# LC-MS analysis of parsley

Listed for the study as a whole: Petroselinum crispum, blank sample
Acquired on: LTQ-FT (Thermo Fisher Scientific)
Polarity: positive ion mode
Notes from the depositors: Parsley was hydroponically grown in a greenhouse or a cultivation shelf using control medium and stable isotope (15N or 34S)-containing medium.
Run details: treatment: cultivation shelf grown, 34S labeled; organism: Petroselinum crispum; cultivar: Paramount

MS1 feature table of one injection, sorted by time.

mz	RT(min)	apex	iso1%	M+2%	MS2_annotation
714.3081	69.27	4.5e5	37	7
674.3152	69.53	6.1e5	33	5
656.3052	69.53	2.1e5	31	3
636.3108	69.61	4.7e6	33	7
634.3183	69.61	3.5e5	35	12
634.3015	69.65	1.8e5	35	45
110.4939	69.86	4.6e5	-	-
220.8675	69.89	1.8e5	-	-
368.7252	69.93	3.9e5	-	-
110.4137	69.93	3.7e5	-	-
110.9536	69.93	3.2e5	-	-
110.3735	69.93	3.0e5	-	-
110.9131	69.93	2.0e5	-	-
185.4814	69.93	1.7e5	-	-
552.2536	69.97	9.8e7	25	5	C28H35FN7O2S+
184.2001	69.97	4.0e6	-	-
551.2526	69.97	4.0e6	-	-
110.4938	69.97	2.0e6	-	-
110.4536	69.97	1.8e6	-	-
183.9772	69.97	1.8e6	22	-
184.3117	69.97	1.4e6	-	-
183.8668	69.97	9.4e5	21	-
110.5339	69.97	7.3e5	-	-
550.2536	69.97	6.3e5	-	-
368.2788	69.97	5.8e5	41	-
549.2683	69.97	5.6e5	-	-
551.2614	69.97	5.6e5	-	-
276.3785	69.97	4.2e5	-	-
276.3822	69.97	4.1e5	6	-
221.0282	69.97	3.9e5	-	-
1099.5314	69.97	3.9e5	-	-
1107.5390	69.97	3.8e5	60	-
110.9536	69.97	3.6e5	-	-
220.9075	69.97	3.5e5	-	-
368.1683	69.97	3.5e5	34	-
138.1291	69.97	3.4e5	-	-
275.8771	69.97	3.2e5	13	-
110.9941	69.97	2.9e5	-	-
275.8808	69.97	2.6e5	16	-
221.0681	69.97	2.3e5	-	-
1100.5183	69.97	2.3e5	-	-
276.3860	69.97	2.2e5	19	-
111.0345	69.97	2.1e5	-	-
122.7144	69.97	2.1e5	-	-
157.8099	69.97	2.0e5	-	-
157.8918	69.97	1.8e5	-	-
122.7639	69.97	1.8e5	-	-
220.7074	69.97	1.7e5	-	-
367.8335	69.97	1.7e5	-	-
183.6447	69.97	1.5e5	19	-
185.5945	69.97	1.5e5	-	-
111.0749	69.97	1.2e5	-	-
550.2619	70.00	5.6e6	28	20
1103.5196	70.00	3.0e6	61	13
110.4937	70.00	9.2e5	-	-
552.2229	70.00	8.9e5	18	7
110.4136	70.00	4.2e5	-	-
183.9782	70.00	3.6e5	23	-
183.8658	70.00	3.2e5	21	-
110.5740	70.00	3.0e5	-	-
1101.5295	70.00	2.7e5	39	-
556.2877	70.00	2.2e5	-	-
184.5346	70.00	1.9e5	-	-
138.1921	70.00	1.6e5	-	-
548.2770	70.00	1.6e5	21	-
110.3336	70.00	1.3e5	-	-
138.0032	70.00	1.3e5	-	-
555.2788	70.04	2.9e5	33	-
138.1285	70.04	2.6e5	-	-
110.4139	70.04	1.9e5	-	-
138.1913	70.04	1.6e5	-	-
275.8845	70.04	1.3e5	31	-
110.4538	70.07	3.3e5	-	-
183.8671	70.07	1.7e5	-	-
110.4536	70.10	2.1e5	-	-
1115.4845	70.16	1.4e5	-	-
564.2200	70.25	8.0e5	27	-
650.3298	70.33	9.8e5	35	6
389.2435	71.01	2.0e5	20	1
640.2700	71.05	1.3e5	25	3
247.0601	71.13	4.7e5	12	1
495.2316	71.28	6.6e5	25	2
217.0494	71.31	4.8e5	10	-
593.3050	71.31	1.8e5	28	3
598.2589	71.31	1.7e5	25	3
389.2434	71.89	4.4e5	22	1
387.1802	72.28	7.6e5	23	1
404.2069	72.28	3.4e5	23	1
790.3808	72.28	3.1e5	51	12
811.3101	72.28	1.5e5	44	8
425.1366	72.32	1.3e5	18	4
249.2062	72.40	1.3e5	10	-
858.4368	72.59	1.6e5	46	7
610.2949	72.75	2.1e5	31	3
253.0853	72.96	1.0e7	-	-
253.0879	73.00	1.5e5	5	26
253.0854	73.07	1.1e7	13	1
505.1629	73.07	9.8e5	28	4
403.2222	73.27	2.4e5	21	2
828.4237	73.46	5.0e5	46	9
366.1898	73.91	6.9e5	20	1
407.2541	74.04	2.6e5	22	1
939.3225	74.48	3.0e5	57	16
622.2596	74.52	2.9e5	30	3
359.2329	74.65	8.3e5	22	2
568.2488	74.93	6.8e5	28	3
317.1018	75.00	1.7e6	18	1
449.2171	75.08	4.9e5	24	1
431.2068	75.08	1.4e5	17	2
484.2547	75.11	1.7e5	17	2
287.0913	75.22	2.5e6	15	1
535.1962	75.41	6.6e5	32	4
746.2812	75.41	2.3e5	41	7
517.1857	75.44	3.8e5	30	3
939.3243	75.65	2.9e5	58	16
679.3915	75.78	2.1e5	33	4
627.2239	75.78	1.8e5	38	4
696.4182	75.78	1.4e5	33	3
417.1908	76.19	2.9e6	26	3
435.2020	76.19	1.4e6	24	2
452.2291	76.19	6.4e5	24	1
399.1813	76.19	3.1e5	20	-
886.4271	76.19	2.6e5	49	9
833.3792	76.19	2.0e5	43	6
458.2190	76.19	1.7e5	19	1
939.3272	76.23	3.7e5	56	14
715.2777	76.30	2.4e5	40	7
591.2241	76.34	3.4e5	33	3
373.1287	76.87	3.2e5	20	1
490.2080	76.87	3.0e5	25	1
967.3406	76.87	1.4e5	53	8
407.2549	76.91	1.3e5	20	1
495.1637	76.91	1.2e5	22	2
478.2927	78.08	2.5e6	26	4
1104.5189	78.13	1.4e5	58	10
627.2232	78.21	2.5e6	39	9
359.2337	78.25	3.6e5	21	1
417.1918	78.37	1.3e5	22	1
937.3079	78.50	2.6e5	57	16
403.2227	78.86	9.5e5	24	2
478.2919	79.43	2.8e6	25	4
421.2701	80.47	2.1e5	23	2
520.3385	81.18	4.8e6	25	4
1039.6835	81.18	1.8e5	53	9
939.3216	82.33	3.5e5	56	14
203.0339	82.52	2.9e5	8	-
271.0963	82.55	1.1e6	14	1
583.3820	82.68	1.8e5	27	4
223.0967	82.71	2.5e5	9	-
520.3256	82.75	2.4e5	45	5
832.6262	82.78	1.5e5	46	9
520.3380	82.82	1.1e7	28	4
373.2486	82.82	1.2e6	22	2
757.5500	82.82	1.1e6	43	8
783.5670	82.82	2.4e5	-	-
241.1589	83.12	1.4e5	12	-
301.1799	83.16	4.2e5	17	1
939.3245	83.40	2.4e5	57	13
454.2927	83.52	1.6e6	24	3
522.2830	84.18	5.9e5	26	3
345.2538	84.57	9.5e5	22	2
689.5020	84.57	1.5e5	42	5
343.2375	85.19	3.9e6	20	2
685.4696	85.19	1.1e6	47	10
451.2840	85.61	2.1e5	30	3
233.0444	85.72	2.6e5	10	-
480.3084	85.94	1.6e5	16	2	LPE 18:1, C23H46NO7P [M+H]+
601.2064	85.98	3.6e5	34	5
628.1660	85.98	3.5e5	76	-
620.1802	85.98	1.4e5	70	-
770.2293	85.98	1.4e5	85	-
301.1067	86.02	4.0e6	16	1
233.0443	86.02	1.5e6	10	-
233.0445	86.29	5.6e5	-	-
1044.4647	86.72	1.5e5	43	10
284.2012	86.85	6.5e5	-	-
470.3434	86.94	1.4e5	-	-
271.0969	86.97	3.0e6	15	-
203.0342	86.97	1.9e6	-	-
755.4346	87.02	7.0e5	40	8
859.5718	87.02	4.4e5	53	12
520.3811	87.02	2.6e5	25	-
225.1644	87.02	1.5e5	19	-
244.0611	87.02	1.3e5	-	-
485.3424	87.05	7.1e6	36	4
969.6802	87.05	6.4e6	74	26
745.5224	87.05	4.7e6	53	12
768.5383	87.05	4.4e6	57	14
987.6918	87.05	2.9e6	72	-
503.3538	87.05	1.8e6	-	-
786.5497	87.05	1.7e6	57	9
841.5602	87.05	1.6e6	57	12
951.6715	87.05	1.6e6	67	16
600.3944	87.05	1.6e6	16	2
671.4853	87.05	1.5e6	45	-
284.2017	87.05	1.5e6	16	-
581.3806	87.05	7.9e5	-	-
750.5290	87.05	5.8e5	44	9
1211.8543	87.05	3.6e5	86	31
1028.7207	87.05	3.4e5	74	20
